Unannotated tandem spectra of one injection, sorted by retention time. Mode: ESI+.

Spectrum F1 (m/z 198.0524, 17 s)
-----
198.0527=100
174.9852=23
74.0966=20
125.0020=5
84.9598=5
153.9802=4
106.0176=4
83.0085=3
-----

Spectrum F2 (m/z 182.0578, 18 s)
-----
182.0578=100
159.0132=46
113.9638=12
131.9740=9
116.9663=8
72.9374=8
159.9692=7
155.9746=7
177.9565=5
141.9585=5
130.9820=5
144.9973=4
156.9973=2
90.9477=2
-----

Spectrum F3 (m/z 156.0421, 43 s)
-----
156.0420=100
113.9636=93
131.9742=56
72.9373=55
90.9477=33
74.0967=15
108.9582=12
115.9639=9
130.0630=9
132.9585=6
133.9745=4
132.9762=3
114.9659=3
102.9481=3
-----

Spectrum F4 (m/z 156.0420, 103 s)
-----
156.0420=100
113.9637=85
131.9743=54
72.9374=53
90.9476=30
74.0967=23
130.0629=15
115.9638=13
108.9583=11
133.9752=8
132.9759=3
132.9588=3
114.9660=3
73.9375=2
-----

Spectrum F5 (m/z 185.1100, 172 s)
-----
84.9598=100
162.0074=34
102.9702=31
120.9807=19
143.9962=8
134.0124=7
138.9916=6
-----

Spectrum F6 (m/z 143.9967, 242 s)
-----
122.0192=100
84.9598=42
88.0232=24
79.0180=20
102.9702=14
120.0236=10
120.9809=10
97.0076=8
121.9660=7
56.9653=5
134.0124=3
104.0086=2
-----

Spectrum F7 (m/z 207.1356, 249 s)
-----
84.9598=100
143.9967=40
102.9704=23
207.1358=19
120.9809=15
149.0599=5
125.9862=4
149.1760=3
162.0070=3
126.1366=3
165.1134=3
202.9624=3
-----

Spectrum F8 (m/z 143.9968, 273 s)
-----
122.0192=100
84.9598=46
88.0232=42
79.0180=34
102.9702=15
121.9661=11
97.0076=9
120.9808=9
120.0236=8
56.9653=6
70.0128=4
134.0124=4
97.0283=3
60.9580=2
-----

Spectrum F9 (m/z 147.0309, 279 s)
-----
124.0149=100
123.9644=23
142.0253=20
122.0192=11
97.0077=7
123.0226=5
147.0311=3
64.9276=3
-----

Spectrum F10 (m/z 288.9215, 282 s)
-----
90.9767=100
242.9071=15
220.9352=13
84.9598=10
165.9990=7
272.3304=7
164.9794=6
60.0299=6
-----

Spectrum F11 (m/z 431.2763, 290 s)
-----
431.2767=100
-----

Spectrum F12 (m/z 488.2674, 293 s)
-----
465.2517=100
447.2419=38
466.2561=12
80.9479=11
429.2308=4
483.2646=3
61.9107=3
443.2746=3
220.9152=3
189.8741=3
106.9559=3
-----

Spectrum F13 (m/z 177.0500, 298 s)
-----
149.0233=100
119.0491=16
88.0217=6
172.9532=5
153.9370=4
135.0440=4
159.1174=3
58.0658=3
74.9532=3
66.0743=3
-----

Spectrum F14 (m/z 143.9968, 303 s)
-----
122.0192=100
88.0232=81
79.0180=76
84.9598=60
121.9661=21
102.9702=19
97.0076=11
120.9808=11
56.9652=10
120.0234=8
70.0128=8
62.9295=4
134.0122=4
97.0283=4
-----

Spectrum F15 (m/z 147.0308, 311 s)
-----
124.0149=100
123.9644=43
142.0257=17
122.0193=10
97.0076=8
64.9276=7
88.9529=4
147.0309=4
-----

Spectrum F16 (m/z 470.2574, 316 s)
-----
447.2412=100
448.2442=20
429.2311=18
435.3210=6
215.8118=5
163.8007=4
232.8073=4
-----

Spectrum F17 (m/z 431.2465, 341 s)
-----
431.2488=100
413.2362=65
89.1147=14
153.1476=13
70.0232=12
-----

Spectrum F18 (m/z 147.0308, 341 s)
-----
124.0150=100
123.9645=66
142.0255=12
64.9277=11
122.0191=11
97.0077=7
147.0313=6
102.9894=3
119.0857=2
105.9539=2
-----

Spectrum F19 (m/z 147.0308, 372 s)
-----
124.0149=100
123.9643=86
142.0257=16
64.9276=11
122.0191=9
105.9538=8
97.0077=4
147.0308=3
119.0853=3
83.0129=2
88.8842=2
102.9890=2
113.8748=2
56.9651=2
-----

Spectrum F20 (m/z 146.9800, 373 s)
-----
124.0149=100
123.9644=93
142.0253=21
64.9276=19
105.9538=12
122.0194=10
97.0077=4
119.0858=3
146.9805=3
102.9886=2
105.0700=2
-----

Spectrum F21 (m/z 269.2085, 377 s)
-----
269.2090=100
80.9482=11
57.0703=7
69.0163=6
51.0473=6
53.9649=6
-----

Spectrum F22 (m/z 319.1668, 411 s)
-----
319.1662=100
80.9483=16
86.8726=7
236.8307=7
105.9443=6
-----

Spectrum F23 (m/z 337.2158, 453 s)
-----
337.2160=100
80.9480=19
149.0973=6
189.1715=5
57.0704=5
-----

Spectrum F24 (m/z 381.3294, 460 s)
-----
381.3296=100
145.0430=22
129.0474=11
363.3197=7
94.9895=5
113.9360=5
92.8710=4
67.8873=4
-----

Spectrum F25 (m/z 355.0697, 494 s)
-----
91.0574=100
285.0090=47
355.0713=43
95.0161=32
79.0213=26
93.0367=23
73.0471=20
303.0189=19
117.0731=19
268.9772=14
131.0885=8
71.0858=7
308.8961=7
75.0261=6
-----

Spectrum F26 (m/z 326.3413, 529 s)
-----
326.3416=100
261.8950=41
233.9004=26
256.2634=11
210.7710=7
239.9933=6
256.8228=6
-----

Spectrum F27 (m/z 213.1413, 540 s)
-----
149.9404=100
213.1418=30
131.9298=29
145.0425=12
90.9031=10
167.9508=9
88.0757=9
129.0476=8
172.9562=4
97.1012=4
121.9561=4
170.1902=3
195.1308=3
197.1104=2
-----

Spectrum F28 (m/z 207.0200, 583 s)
-----
115.9642=100
133.9747=50
184.0016=17
165.9910=8
116.9724=5
156.9906=3
142.9753=3
-----

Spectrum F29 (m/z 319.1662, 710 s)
-----
319.1663=100
64.9777=12
90.9768=11
278.1386=1
182.8952=1
237.1149=1
148.1672=1
151.0643=1
73.9970=1
52.0396=1
-----

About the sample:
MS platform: Q Exactive
Sample: run type: standard; method: C18 reverse phase, positive ESI, Q Exactive
Study: ONR Primary Bile acids
